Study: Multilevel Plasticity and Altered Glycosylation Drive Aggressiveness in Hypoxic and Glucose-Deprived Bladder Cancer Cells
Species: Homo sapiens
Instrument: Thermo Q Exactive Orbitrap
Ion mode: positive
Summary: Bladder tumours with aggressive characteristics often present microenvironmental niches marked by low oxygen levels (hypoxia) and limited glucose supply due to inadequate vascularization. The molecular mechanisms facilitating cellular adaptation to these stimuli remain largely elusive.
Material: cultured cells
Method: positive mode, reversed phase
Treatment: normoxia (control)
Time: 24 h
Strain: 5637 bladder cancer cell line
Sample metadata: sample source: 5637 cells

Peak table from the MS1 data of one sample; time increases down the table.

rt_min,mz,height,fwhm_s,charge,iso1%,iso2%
8.63,211.1693,4.5e4,11,-,-,-
8.65,186.1853,4.6e4,24,-,-,-
8.65,188.9577,4.3e4,24,-,-,-
8.67,157.1047,6.5e4,25,-,-,-
8.67,720.5871,5.8e4,27,-,-,-
8.70,251.2004,1.3e5,5,-,-,-
8.70,138.0912,6.3e4,120,-,-,-
8.72,291.2297,1.3e5,8,-,-,-
8.72,255.2318,5.8e4,15,-,-,-
8.74,84.5089,5.0e4,23,-,-,-
8.76,149.0010,3.4e5,5,-,-,-
8.76,342.1673,2.7e5,10,-,-,-
8.76,347.1338,2.7e5,8,-,-,-
8.76,324.2166,2.6e5,26,-,-,-
8.76,149.0104,2.1e5,9,-,-,-
8.76,287.0340,1.5e5,8,-,-,-
8.76,260.9825,8.3e4,6,-,-,-
8.76,136.0387,7.2e4,15,-,-,-
8.76,186.2217,5.3e4,10,-,-,-
8.78,343.0964,3.6e5,8,-,-,-
8.78,326.1936,3.4e5,20,-,-,-
8.78,528.4982,3.3e5,6,-,-,-
8.78,246.0072,3.2e5,6,-,-,-
8.78,155.5287,2.8e5,6,-,-,-
8.78,378.0866,2.7e5,9,-,-,-
8.78,514.4827,2.6e5,9,-,-,-
8.78,658.2521,2.6e5,6,-,-,-
8.78,147.5401,2.5e5,8,-,-,-
8.78,192.0943,1.8e5,9,-,-,-
8.78,625.2845,1.6e5,5,-,-,-
8.78,431.0986,1.5e5,8,-,-,-
8.78,271.0560,1.1e5,6,-,-,-
8.78,327.1185,1.0e5,8,-,-,-
8.78,163.0163,1.0e5,8,-,-,-
8.78,165.0503,8.3e4,14,-,-,-
8.78,718.5359,7.0e4,112,-,-,-
8.80,134.0601,2.8e5,8,-,-,-
8.80,305.6198,2.7e5,6,-,-,-
8.80,207.5709,2.5e5,8,-,-,-
8.80,482.3240,2.3e5,5,-,-,-
8.80,326.1331,1.6e5,6,-,-,-
8.80,136.0317,1.5e5,13,-,-,-
8.80,284.1659,1.3e5,17,-,-,-
8.80,144.0206,1.2e5,8,-,-,-
8.80,419.1129,1.1e5,6,-,-,-
8.80,172.0517,1.1e5,9,-,-,-
8.80,485.4907,7.0e4,10,-,-,-
8.83,744.5514,1.1e5,118,-,-,-
8.83,716.5203,6.6e4,37,-,-,-
8.85,135.9790,1.8e5,37,-,-,-
8.85,136.0166,1.5e5,69,-,-,-
8.85,724.5252,9.1e4,140,-,-,-
8.85,126.9898,6.4e4,11,-,-,-
8.85,110.0604,5.7e4,112,-,-,-
8.85,206.1175,5.2e4,17,-,-,-
8.87,228.2321,1.3e5,7,-,-,-
8.87,137.9983,6.8e4,19,-,-,-
8.87,239.9663,5.5e4,9,-,-,-
8.87,147.0805,5.3e4,43,-,-,-
8.87,114.0591,4.9e4,38,-,-,-
8.89,128.0194,6.8e4,20,-,-,-
8.89,145.1223,4.6e4,55,-,-,-
8.89,521.4911,4.3e4,16,-,-,-
8.89,105.0338,4.2e4,7,-,-,-
8.91,524.3709,2.0e5,8,-,-,-
8.91,152.0359,7.1e4,20,-,-,-
8.91,142.9764,7.1e4,28,-,-,-
8.91,197.1536,5.2e4,30,-,-,-
8.91,499.5061,3.8e4,9,-,-,-
8.94,104.0307,6.1e4,9,-,-,-
8.96,156.9841,6.0e4,23,-,-,-
8.96,168.0253,5.7e4,23,-,-,-
8.96,198.9784,5.1e4,20,-,-,-
8.96,412.7770,5.1e4,16,-,-,-
8.96,168.1383,4.5e4,12,-,-,-
8.96,502.4404,3.7e4,9,-,-,-
8.98,307.2264,3.0e5,5,-,-,-
8.98,324.2530,2.8e5,7,-,-,-
8.98,385.7538,7.6e4,31,-,-,-
8.98,211.1329,5.9e4,63,-,-,-
8.98,538.1622,5.7e4,11,-,-,-
8.98,766.5333,5.7e4,11,-,-,-
9.00,107.0706,1.4e5,13,-,-,-
9.00,327.2503,7.4e4,7,-,-,-
9.00,331.0017,5.3e4,19,-,-,-
9.00,186.9810,4.5e4,12,-,-,-
9.00,523.5073,4.5e4,13,-,-,-
9.03,283.2240,2.7e5,8,-,-,-
9.03,278.2687,2.6e5,8,-,-,-
9.03,255.2317,6.3e4,65,-,-,-
9.03,175.0814,4.6e4,49,-,-,-
9.05,368.2194,2.7e5,5,-,-,-
9.05,273.2057,2.3e5,7,-,-,-
9.05,152.1069,2.2e5,5,-,-,-
9.05,117.0913,5.8e4,82,-,-,-
9.05,124.0759,5.7e4,46,-,-,-
9.05,468.3894,5.4e4,19,-,-,-
9.05,237.1847,5.1e4,36,-,-,-
9.05,511.5058,4.7e4,32,-,-,-
9.07,81.0705,6.3e4,53,-,-,-
